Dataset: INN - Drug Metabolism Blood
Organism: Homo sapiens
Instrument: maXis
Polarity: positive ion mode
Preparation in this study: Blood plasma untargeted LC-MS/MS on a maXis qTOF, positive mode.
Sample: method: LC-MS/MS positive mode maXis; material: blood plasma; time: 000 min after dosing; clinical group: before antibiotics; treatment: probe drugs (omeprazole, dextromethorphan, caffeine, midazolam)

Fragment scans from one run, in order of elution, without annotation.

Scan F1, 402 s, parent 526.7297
(82.9415,109)
(152.0772,122)
(164.9194,146)
(190.9040,999)
(192.9031,146)
(292.8485,119)
(483.3540,160)
(506.4296,146)
(523.6089,248)
(524.6160,255)

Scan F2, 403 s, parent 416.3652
(80.9488,85)
(108.0461,51)
(150.0657,104)
(151.0757,459)
(188.0795,70)
(191.1075,85)
(191.9001,66)
(387.3131,58)
(394.2024,55)
(416.3634,999)

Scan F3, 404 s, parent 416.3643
(80.9472,111)
(82.9453,48)
(119.0840,49)
(151.0760,152)
(152.0806,78)
(190.8990,48)
(191.1050,99)
(413.2654,56)
(414.3221,38)
(416.3650,999)

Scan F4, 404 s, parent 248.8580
(80.9476,215)
(124.0867,999)
(125.0908,316)
(204.8607,41)
(206.1426,61)
(209.9821,72)
(247.1735,43)

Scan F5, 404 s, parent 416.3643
(80.9475,175)
(82.9460,45)
(90.9745,69)
(150.0667,43)
(151.0757,300)
(177.0918,122)
(190.9058,54)
(197.0767,52)
(247.9431,44)
(416.3640,999)

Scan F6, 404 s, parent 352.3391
(91.0562,111)
(95.0843,87)
(145.1049,101)
(193.0855,91)
(217.1936,84)
(311.3105,120)
(329.3208,999)
(330.3080,116)
(347.3250,118)
(352.3353,183)

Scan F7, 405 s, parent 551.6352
(165.9261,67)
(190.9003,88)
(264.2733,74)
(298.3477,86)
(333.2226,71)
(512.2223,69)
(515.3068,106)
(549.3647,155)
(549.4810,76)
(551.6346,999)

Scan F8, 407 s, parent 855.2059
(299.0747,117)
(355.0667,236)
(356.0711,112)
(357.0659,177)
(371.1056,144)
(372.1011,265)
(373.1024,145)
(445.1176,109)
(446.1227,126)
(855.2094,999)

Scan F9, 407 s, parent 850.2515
(223.0636,373)
(267.0034,391)
(281.0515,382)
(299.0618,353)
(355.0688,999)
(371.1027,323)
(372.0988,400)
(373.1005,468)
(429.0835,415)
(445.1196,507)

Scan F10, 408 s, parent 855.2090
(268.9925,100)
(283.0445,135)
(299.0638,101)
(341.0137,87)
(355.0697,193)
(356.0708,112)
(371.1008,107)
(372.0993,313)
(373.0945,179)
(855.2012,999)

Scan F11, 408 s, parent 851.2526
(281.0488,253)
(299.0618,245)
(355.0723,999)
(356.0788,233)
(371.1063,501)
(372.1050,350)
(445.1194,253)
(446.1213,326)
(780.5316,242)
(782.5596,329)

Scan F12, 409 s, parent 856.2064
(223.0680,229)
(342.7775,131)
(356.0735,213)
(373.1086,123)
(467.2162,158)
(504.3456,142)
(520.3787,117)
(521.3196,147)
(727.5297,117)
(856.2036,999)

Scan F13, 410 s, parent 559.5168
(80.9460,159)
(115.9677,113)
(204.0198,124)
(214.8974,110)
(309.3255,97)
(384.7478,132)
(556.5297,164)
(557.1907,100)
(557.4703,172)
(559.5209,999)

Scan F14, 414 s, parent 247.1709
(80.9462,69)
(107.9633,53)
(124.0864,999)
(125.0853,38)
(130.9915,41)
(148.0860,165)
(189.1114,67)
(206.1385,38)
(217.8850,100)
(230.8916,44)

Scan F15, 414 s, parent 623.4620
(190.9033,192)
(246.9204,163)
(269.9311,222)
(274.9331,160)
(343.2218,999)
(351.9569,150)
(475.9898,240)
(477.9803,200)
(540.0049,580)
(623.4697,289)

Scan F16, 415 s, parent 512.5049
(80.9472,104)
(90.9795,81)
(142.9383,303)
(228.2361,75)
(359.0854,76)
(489.8099,142)
(509.9178,104)
(510.3069,94)
(510.4081,72)
(512.5030,999)

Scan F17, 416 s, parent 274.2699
(119.0886,88)
(206.0995,49)
(232.1719,75)
(256.2717,80)
(274.2726,999)

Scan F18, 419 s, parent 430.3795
(136.0873,26)
(149.0936,22)
(163.1105,57)
(164.0831,91)
(165.0902,394)
(166.0946,57)
(175.1123,26)
(177.0915,36)
(205.1227,83)
(430.3807,999)

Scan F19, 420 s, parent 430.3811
(163.1107,90)
(164.0825,114)
(165.0899,453)
(166.0935,46)
(177.0916,47)
(191.1048,37)
(205.1216,48)
(219.1395,35)
(247.1662,42)
(430.3801,999)

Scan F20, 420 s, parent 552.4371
(171.1111,38)
(194.1675,33)
(298.3571,34)
(319.2357,32)
(325.2558,31)
(384.0994,41)
(510.3722,34)
(549.3127,35)
(550.6282,999)
(552.4288,144)

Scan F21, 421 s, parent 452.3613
(177.0896,75)
(187.0370,999)
(188.0421,129)
(251.0845,65)
(265.7861,92)
(302.2793,71)
(351.2096,71)
(355.0798,109)
(450.3772,88)
(452.3640,809)

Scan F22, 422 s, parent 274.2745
(159.0078,62)
(256.2780,190)
(274.2763,999)

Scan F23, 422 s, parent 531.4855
(192.9012,137)
(208.1036,107)
(235.1024,192)
(242.0038,107)
(275.0628,100)
(310.0291,100)
(324.9207,100)
(450.9662,100)
(529.4070,149)
(531.4908,999)

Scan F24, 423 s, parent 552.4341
(173.1286,35)
(249.8651,33)
(399.3101,44)
(460.3691,137)
(461.3687,43)
(515.3065,34)
(550.3802,35)
(550.5632,49)
(550.6269,999)
(552.4310,94)

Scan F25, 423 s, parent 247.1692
(80.9461,44)
(124.0854,999)
(125.0870,60)
(143.9498,44)
(148.0803,44)
(162.1009,51)
(165.1160,162)
(181.9630,47)
(206.1558,53)
(247.1719,115)

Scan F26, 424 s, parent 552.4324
(157.1031,29)
(183.1171,29)
(197.1325,31)
(209.1288,29)
(298.3499,59)
(404.9558,28)
(460.3719,135)
(549.4876,28)
(550.6307,999)
(552.4382,130)

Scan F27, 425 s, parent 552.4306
(161.1350,34)
(183.1166,37)
(187.1478,30)
(207.1149,34)
(221.1349,36)
(298.3422,39)
(460.3695,140)
(461.3763,50)
(550.6293,999)
(552.4337,52)

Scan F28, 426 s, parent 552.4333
(119.0844,29)
(158.9626,27)
(171.1150,47)
(209.1308,32)
(354.2976,27)
(460.3717,61)
(461.3676,48)
(550.4008,25)
(550.6281,999)
(552.4368,132)

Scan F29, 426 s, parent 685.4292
(147.0586,65)
(198.8559,52)
(222.9217,52)
(286.9154,52)
(288.8318,63)
(502.3287,57)
(644.9670,54)
(665.5892,66)
(683.0886,63)
(685.4366,999)

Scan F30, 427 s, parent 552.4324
(142.9417,29)
(147.1161,31)
(159.1144,46)
(207.1160,36)
(216.9264,28)
(298.3447,45)
(460.3726,100)
(461.3730,79)
(550.6288,999)
(552.4338,161)
